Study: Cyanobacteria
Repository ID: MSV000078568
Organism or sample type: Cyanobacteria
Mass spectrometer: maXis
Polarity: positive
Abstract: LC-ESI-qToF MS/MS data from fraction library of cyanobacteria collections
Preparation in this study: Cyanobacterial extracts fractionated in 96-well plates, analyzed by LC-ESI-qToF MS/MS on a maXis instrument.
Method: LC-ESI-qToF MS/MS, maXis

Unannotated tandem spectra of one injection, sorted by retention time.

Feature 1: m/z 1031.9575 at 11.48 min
Large, > 20 % at m/z 963.598 964.599 965.613.
Medium, 5–20 % at m/z 522.596 523.596 655.411 659.364 747.347 966.593 985.574 1029.757.
Small, ≤ 5 % at m/z 116.991 279.160 422.173 483.313 598.405 610.536 613.506 624.896 660.368 707.364 707.476 958.650 963.881 969.738 974.858 1027.740 1029.501.

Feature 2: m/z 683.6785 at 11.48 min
Large, > 20 % at m/z 144.074 147.116 216.137 226.954 267.285 270.090 271.081 285.042 305.146 345.156 355.081 362.922 380.199 382.238 427.282 430.909 436.274 440.227 449.345 479.123 515.212 522.577 583.287 601.475 613.330 680.436 681.410 681.447.

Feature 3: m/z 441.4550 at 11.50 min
Large, > 20 % at m/z 438.503 439.506.
Medium, 5–20 % at m/z 125.127 173.084 191.179 214.263 226.949 229.248 236.064 257.070 275.116 315.154 324.719 337.137 372.161 373.136 399.236 399.272 403.229 438.240 439.246 439.776.

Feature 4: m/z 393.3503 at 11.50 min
Large, > 20 % at m/z 166.091 292.245 346.788 377.341 378.312 390.270 391.215 391.285.

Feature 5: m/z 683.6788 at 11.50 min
Large, > 20 % at m/z 151.081 151.135 173.157 180.042 186.082 215.144 238.147 243.942 269.142 287.111 297.150 311.293 341.128 413.259 463.286 479.245 485.424 530.397 536.403 547.445 593.504 613.336 639.537 640.519 663.443 681.519 681.605 681.756.

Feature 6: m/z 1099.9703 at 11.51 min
Large, > 20 % at m/z 963.600 964.601 965.611.
Medium, 5–20 % at m/z 362.945 420.886 431.343 659.371 660.377 707.354 965.826 966.608.
Small, ≤ 5 % at m/z 165.015 226.951 268.963 456.833 486.933 499.895 661.359 664.863 685.434 807.378 929.611 973.598 1006.117 1017.642 1085.110 1096.920 1098.041.

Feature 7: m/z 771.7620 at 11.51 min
Large, > 20 % at m/z 113.099 151.071 158.969 165.095 204.077 223.093 226.950 265.959 294.932 301.200 311.164 313.263 362.926 430.914 431.922 494.549 498.898 513.344 517.291 566.881 567.882 581.275 615.512 746.805 768.512 768.652 769.320 769.592.

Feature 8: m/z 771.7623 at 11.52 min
Large, > 20 % at m/z 108.079 158.960 221.083 226.952 263.132 285.210 294.942 297.096 341.202 362.930 401.359 429.375 430.915 468.294 498.238 498.897 522.605 551.359 566.888 600.881 602.457 685.675 688.669 731.477 753.657 767.543 767.600 769.454.

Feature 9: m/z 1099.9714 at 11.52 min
Large, > 20 % at m/z 963.605 964.604 965.606.
Medium, 5–20 % at m/z 226.957 290.951 294.936 313.276 319.119 331.181 348.224 384.877 430.905 436.047 447.913 538.378 628.898 641.495 659.379 848.621 961.605 964.817 1013.561 1032.219 1032.717 1039.814 1097.778 1097.850.
Small, ≤ 5 % at m/z 190.146.

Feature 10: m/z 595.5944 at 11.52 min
Large, > 20 % at m/z 142.947 158.971 184.893 199.125 214.147 225.095 259.119 326.066 331.195 331.300 347.174 388.872 403.246 442.942 469.267 472.463 497.271 525.284 526.292 530.450 532.470 551.616 552.995 556.304 563.337 563.842 593.437 593.543.

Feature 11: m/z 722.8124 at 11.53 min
Large, > 20 % at m/z 153.047 158.961 218.920 221.087 226.949 247.216 267.086 268.093 287.159 303.197 308.189 365.190 378.239 379.905 429.400 435.212 601.310 621.585 657.362 685.430 718.812 719.480 719.638 719.822 720.407 720.476 720.543 720.600.

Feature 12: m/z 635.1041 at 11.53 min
Large, > 20 % at m/z 158.965 226.949 337.200 362.926 430.918 431.915 498.896 569.323 570.318 591.323 633.420 633.469.
Medium, 5–20 % at m/z 131.161 257.108 265.237 265.963 294.952 303.145 354.370 363.928 461.362 511.354 575.510 598.396 631.379 631.565 632.436 633.325.
